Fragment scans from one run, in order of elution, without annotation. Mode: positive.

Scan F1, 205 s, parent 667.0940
strong (>30%): 316.115 387.151 227.065 258.106 245.074
medium (5-30%): 159.072 388.156 215.104 288.122 228.067 551.324 637.744 486.222 551.841 199.069 247.130 664.356 143.123 575.936 71.064 96.888 327.098 86.099 102.057 144.064 317.123 99.887 319.126

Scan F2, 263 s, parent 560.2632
strong (>30%): 560.264
medium (5-30%): 290.167 555.301 509.329 148.004 323.227 188.129 102.056 288.203 182.082 238.088 285.920 354.172 129.102 199.156 227.159 346.741 326.207 401.156 120.084 141.100 465.065 507.272 223.070 288.139 296.120 215.134 248.948

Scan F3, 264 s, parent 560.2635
strong (>30%): 560.263
medium (5-30%): 147.118 129.102 160.099 119.088 148.118 306.892 534.188 377.194 269.083 533.793 149.082 327.120 333.166 557.764 120.086 557.243 558.242 84.078 206.063 467.237 149.014 366.173 113.020 142.070 301.124 148.006 554.234

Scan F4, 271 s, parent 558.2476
strong (>30%): 558.248
medium (5-30%): 251.930 216.072 479.096 213.090 490.278 238.945 146.095 162.016 335.241 221.967 267.133 267.091 177.087 172.138 195.081 130.088 201.125 268.943 435.234 159.076 263.103 276.185 278.105 127.021 407.274 195.115 186.974

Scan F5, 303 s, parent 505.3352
strong (>30%): 505.334
medium (5-30%): 189.122 152.072 131.006 269.119 193.055 228.759 319.969 262.179 283.116 172.869 334.135 449.183 135.069 197.991 157.017 228.963 242.194 249.058 269.184 330.924 496.929 365.100 405.071 163.111 387.197 503.242 195.101

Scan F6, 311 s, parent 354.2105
strong (>30%): 233.189
medium (5-30%): 217.161 234.192 242.182 219.165 94.082 124.088 270.104 149.096 138.117 102.101 294.030 244.097 218.160 170.992 259.140 108.056
weak (<5%): 148.091 303.180 136.933 187.113 202.132 225.158 143.085 207.117 297.188 145.965 331.216

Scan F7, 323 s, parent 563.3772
strong (>30%): 563.378
medium (5-30%): 86.097 311.151 131.008 308.813 396.918 449.722 371.126 218.072 238.116 438.158 342.909 282.277 523.263 429.155 560.267 345.140 420.065 219.130 347.215 357.036 395.118 488.334 497.310 438.878 541.781 209.121 231.019

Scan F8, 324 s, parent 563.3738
strong (>30%): 563.374
medium (5-30%): 319.211 211.092 445.109 507.558 110.078 295.996 323.151 80.945 318.846 344.896 353.110 326.904 187.110 351.200 349.916 375.231 302.938 361.727 175.027 335.932 429.208 358.905 399.226 259.146 522.281 417.856 143.123

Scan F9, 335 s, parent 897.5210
strong (>30%): 489.234
medium (5-30%): 491.236 490.237 861.547 431.278 493.245 840.575 816.959 288.145 851.904 863.576 432.269 453.245 127.084 759.080 811.287 581.242 713.103 445.218 489.293 434.201 625.344 663.468 466.274 662.414 839.582 488.224 492.851

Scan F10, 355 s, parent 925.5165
strong (>30%): 922.007 337.273 923.014
medium (5-30%): 86.097 341.798 235.082 254.178 346.107 701.219 430.283 671.026 136.098 473.264 517.037 841.791 150.144 617.030 309.208 613.258 87.094 922.170 232.089 646.390 737.584 379.172 921.922 349.841 528.673

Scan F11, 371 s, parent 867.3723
strong (>30%): 453.169 454.173
medium (5-30%): 437.191 455.172 456.175 86.095 211.153 136.011 380.394 437.227 274.889 453.241 432.249 456.229 438.196 592.628 740.921 173.013 275.146 472.334 422.980 586.292 645.397 444.544 714.050 749.990 452.987 775.003

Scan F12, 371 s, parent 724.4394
strong (>30%): 437.193
medium (5-30%): 438.193 293.076 403.193 164.926 166.982 426.873 417.126 203.100 437.270 518.767 335.219 341.189 496.221 439.199 459.117 154.104 241.073 458.316 447.163 453.101 461.749 229.087 314.340 440.830 618.994 182.936 313.083

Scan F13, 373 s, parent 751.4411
strong (>30%): 437.192
medium (5-30%): 438.205 336.115 144.103 713.397 338.240 621.989 439.198 183.151 231.077 350.799 129.109 289.169 296.133 443.208 389.022 340.855 394.080 437.262 231.107 371.801 497.244 695.359 453.165 436.429 599.019 528.209 439.825

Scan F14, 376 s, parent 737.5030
strong (>30%): 737.502
medium (5-30%): 437.193 184.076 202.082 339.231 136.080 564.232 388.054 446.276 586.364 527.966 438.213 609.014 274.882 605.869 625.122 622.326 333.867 334.823 221.012 440.246 451.022 484.972 487.079 118.095 593.858 318.867 330.169

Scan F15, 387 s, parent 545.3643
strong (>30%): 545.364
medium (5-30%): 543.134 361.272 353.155 81.070 194.939 107.081 148.997 173.026 203.142 228.094 493.098 337.157 311.287 333.249 327.227 422.979 437.134 367.131 483.155 184.077 119.085 345.146 362.283 396.244 340.986 342.202 499.288

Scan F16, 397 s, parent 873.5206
strong (>30%): 595.332 596.332
medium (5-30%): 539.269 335.152 353.172 597.331 613.334 542.318 595.407 104.111 156.080 183.148 596.414 543.339 553.771 483.231 558.280 464.204 240.237 598.340 569.273 743.342 593.002 594.314 506.320 223.169 352.223 334.878

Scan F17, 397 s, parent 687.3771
strong (>30%): 409.189 335.154
medium (5-30%): 317.146 410.191 321.172 353.164 323.159 104.107 321.137 595.331 258.312 409.022 411.217 589.367 86.099 407.235 515.323 256.128 483.258 211.153 407.162 146.983 239.090 619.365 197.131 249.187 339.246 429.230

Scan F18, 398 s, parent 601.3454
strong (>30%): 323.159 324.161
medium (5-30%): 86.095 323.246 386.161 255.098 246.988 503.157 217.078 367.162 548.292 296.020 178.051 543.350 325.172 494.866 253.057 481.292 485.257 543.304 601.346 525.124 171.856 302.184 320.193 78.946 411.231 319.361

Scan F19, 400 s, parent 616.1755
strong (>30%): 616.177
medium (5-30%): 557.163 558.165 614.175 47.074 437.215 559.168 498.156 555.170 347.184
weak (<5%): 193.101 377.132 305.855 458.307 498.251 224.096 315.190 379.661 384.011 512.231 546.980 227.138 426.396 601.629 249.249 257.083 515.178 558.274

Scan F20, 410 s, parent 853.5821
strong (>30%): 853.582 518.318 104.106
medium (5-30%): 496.344 104.125 519.328 537.399 357.145 286.128 394.297 520.311 235.110 416.192 744.051 791.402 518.427 579.036 425.223 534.817 521.319 175.135 213.160 754.209 146.980 527.226 539.405 641.323 176.136

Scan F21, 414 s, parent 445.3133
strong (>30%): 445.311
medium (5-30%): 262.959 347.137 329.165 401.172 335.205 211.882 195.012 249.105 420.192 385.185 177.058 313.090 402.128 173.076 167.991 335.157 344.248 437.206 110.066 136.087 172.987 287.044 364.975 142.067 342.987 383.160 370.197

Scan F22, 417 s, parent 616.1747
strong (>30%): 616.180
medium (5-30%): 558.166 265.145 557.156 275.169 248.195 545.298 193.121 325.227 253.130 614.185 614.362 419.169 183.024 213.008 601.316 343.226 512.222 513.978 251.104 575.129 339.238 415.243 305.135 350.199 548.808 206.140 135.115

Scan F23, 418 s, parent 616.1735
strong (>30%): 616.171 557.162
medium (5-30%): 614.338 142.950 87.044 291.197 526.159 301.169 371.187 567.229 347.248 363.253 475.249 288.983 322.277 559.172 306.864 339.260 459.261 414.106 558.158 79.950 501.299 428.130 319.218 175.027 241.039 215.140

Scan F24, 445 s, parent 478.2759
strong (>30%): 341.305 310.312 478.274
medium (5-30%): 422.219 191.115 253.016 236.126 301.169 125.137 165.033 405.262 421.262 223.100 186.890 342.305 135.006 222.109 267.275 358.145 137.130 160.043 165.107 377.178 341.350 276.037 81.067 117.092 109.100

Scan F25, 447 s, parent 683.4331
strong (>30%): 683.435
medium (5-30%): 165.084 406.275 347.251 397.481 350.251 380.253 371.191 393.188 667.135 439.315 454.252 526.275 560.248 329.204 347.314 592.173 389.276 412.235 158.916 272.160 341.199 523.308 337.202 375.316 619.067 481.192 242.281

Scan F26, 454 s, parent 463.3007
strong (>30%): 463.303
medium (5-30%): 270.144 337.280 91.054 403.269 258.069 384.269 107.085 316.190 171.071 438.376 274.148 149.036 339.173 319.191 228.988 123.040 156.075 338.269 248.948 351.175 355.386 155.078 183.040 294.320 111.042 153.089 400.245

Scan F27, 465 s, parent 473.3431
strong (>30%): 473.345
medium (5-30%): 86.100 205.090 456.279 177.012 471.335 164.979 229.149 353.801 362.164 106.075 176.122 303.138 448.912
weak (<5%): 343.211 216.920 140.965 466.175 389.272 193.049 428.298 197.074 199.027 244.044 158.105 270.974 457.286 60.990

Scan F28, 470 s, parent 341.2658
strong (>30%): 341.265
medium (5-30%): 247.876 240.246 272.154 98.915 107.081 93.070 293.175 299.206 97.102 116.989 234.145 135.122 294.958 296.298 201.164 297.308 133.099 141.086 307.265 255.235 289.051 91.052 213.796 193.126 256.106 145.102 288.166

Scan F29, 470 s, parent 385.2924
strong (>30%): 385.294
medium (5-30%): 324.324 325.324 298.684
weak (<5%): 95.087 244.129 269.152 152.068 218.060 283.160 290.110 369.119 327.076 383.280 326.340 67.984 133.101 272.951 319.304 118.084 295.159 109.102 233.051 259.108 246.061 383.350 269.174 230.189

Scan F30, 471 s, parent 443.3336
strong (>30%): 443.333
medium (5-30%): 194.115 149.103 385.181 98.985 165.087 385.146 193.002 105.069 149.131 146.102 208.986 167.080 123.080 185.095 195.123 212.145 240.031 137.135 178.094 81.067 229.030 282.131 304.157 197.195 315.165 359.132 164.916

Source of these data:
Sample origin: Mus musculus
Acquired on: maXis
Preparation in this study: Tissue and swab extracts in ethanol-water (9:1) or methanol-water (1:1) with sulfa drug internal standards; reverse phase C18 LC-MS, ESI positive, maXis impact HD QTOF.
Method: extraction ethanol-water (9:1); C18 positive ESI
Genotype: specific pathogen free
Extract: ethanol-water (9:1)
Health: healthy
Sex: female
Project: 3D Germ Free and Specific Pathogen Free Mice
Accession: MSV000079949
